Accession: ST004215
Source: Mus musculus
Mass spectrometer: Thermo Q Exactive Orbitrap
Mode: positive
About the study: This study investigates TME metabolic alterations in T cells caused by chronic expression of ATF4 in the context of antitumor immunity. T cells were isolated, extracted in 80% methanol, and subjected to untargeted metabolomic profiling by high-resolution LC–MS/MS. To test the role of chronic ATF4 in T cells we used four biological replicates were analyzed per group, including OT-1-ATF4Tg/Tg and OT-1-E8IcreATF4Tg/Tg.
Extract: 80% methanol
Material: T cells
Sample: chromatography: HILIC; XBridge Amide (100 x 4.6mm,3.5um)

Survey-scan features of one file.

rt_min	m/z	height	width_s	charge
3.75	87.7340	1.4e5	8	-
3.75	83.0653	1.2e5	12	-
3.75	81.6159	1.0e5	7	-
3.75	121.0841	9.0e4	22	-
3.75	102.0914	6.7e4	30	-
3.77	78.5033	6.4e5	8	-
3.77	740.5220	5.9e5	8	1
3.77	81.6179	4.8e5	8	-
3.77	87.6231	4.3e5	10	-
3.77	78.5020	3.2e5	7	-
3.77	664.5284	3.1e5	10	-
3.77	794.5659	2.9e5	13	1
3.77	804.6087	2.9e5	8	-
3.77	702.5056	2.7e5	10	-
3.77	78.6148	2.5e5	7	-
3.77	78.2793	2.4e5	10	-
3.77	802.6296	2.2e5	12	-
3.77	87.6217	1.7e5	15	-
3.77	81.7293	1.7e5	7	-
3.77	78.2781	1.3e5	12	-
3.77	90.0914	1.1e5	33	-
3.80	716.5213	8.2e5	7	1
3.80	776.5801	7.5e5	7	1
3.80	690.5057	6.5e5	7	-
3.80	676.4896	5.2e5	8	-
3.80	692.5213	4.4e5	13	-
3.80	742.5361	4.2e5	8	-
3.80	650.4747	3.2e5	8	-
3.80	728.5572	2.9e5	15	-
3.80	700.5268	2.6e5	7	-
3.80	764.6000	2.3e5	18	-
3.80	172.1332	2.0e5	16	-
3.83	585.3744	8.4e5	8	1
3.83	332.3310	8.2e5	7	1
3.83	272.2585	8.2e5	7	-
3.83	880.5888	7.1e5	26	1
3.83	360.3623	7.1e5	7	1
3.83	362.7589	6.8e5	7	-
3.83	328.3208	6.6e5	8	-
3.83	244.1907	6.6e5	7	-
3.83	701.5561	6.4e5	13	-
3.83	837.5289	6.4e5	7	-
3.83	300.2896	6.2e5	8	-
3.83	565.4548	5.7e5	5	-
3.83	816.6451	5.3e5	38	1
3.83	258.2428	5.1e5	7	-
3.83	368.4247	5.0e5	5	-
3.83	836.5416	4.5e5	23	-
3.83	299.1489	4.4e5	8	-
3.83	517.3307	4.3e5	7	-
3.83	466.4732	4.1e5	10	-
3.83	813.6824	4.1e5	13	-
3.83	661.5122	4.0e5	8	1
3.83	663.5276	3.6e5	10	-
3.83	590.5114	3.4e5	7	-
3.83	258.2791	3.4e5	7	-
3.83	840.5718	3.1e5	15	1
3.83	555.3644	2.7e5	7	-
3.83	554.2877	2.7e5	10	-
3.83	812.5422	2.7e5	10	1
3.83	480.3451	2.6e5	7	-
3.83	558.3187	2.4e5	7	-
3.83	647.5323	2.3e5	8	-
3.83	811.6655	2.3e5	5	-
3.83	233.1172	2.3e5	8	-
3.83	593.4500	2.2e5	8	-
3.83	689.5575	2.0e5	15	-
3.83	838.5565	2.0e5	31	-
3.83	304.2996	2.0e5	7	-
3.83	854.5715	1.9e5	11	-
3.83	423.4310	1.9e5	8	-
3.83	722.5319	1.8e5	8	-
3.83	878.5707	1.6e5	25	-
3.83	337.1047	1.5e5	15	-
3.83	153.1022	1.3e5	199	-
3.86	790.5599	6.8e5	26	1
3.86	132.0971	6.7e5	71	-
3.86	508.3038	6.6e5	8	-
3.86	476.4071	6.6e5	7	-
3.86	316.1753	5.9e5	7	-
3.86	468.3082	5.2e5	7	-
3.86	608.3851	4.9e5	7	-
3.86	762.5277	4.8e5	26	1
3.86	304.1673	4.4e5	8	-
3.86	508.3764	4.2e5	8	-
3.86	585.2879	3.6e5	7	-
3.86	330.3366	3.3e5	8	-
3.86	354.3729	3.2e5	7	-
3.86	480.3088	3.1e5	7	-
3.86	482.3244	3.1e5	10	-
3.86	454.2929	3.0e5	5	-
3.86	282.3154	2.6e5	7	-
3.86	604.5272	2.3e5	8	-
3.86	629.3133	2.2e5	10	-
3.86	312.3261	2.1e5	8	-
3.86	788.5403	1.9e5	30	-
3.86	876.5575	1.9e5	21	1
3.86	556.3028	1.8e5	11	-
3.86	504.3481	1.6e5	8	-
3.86	328.2846	1.6e5	8	-
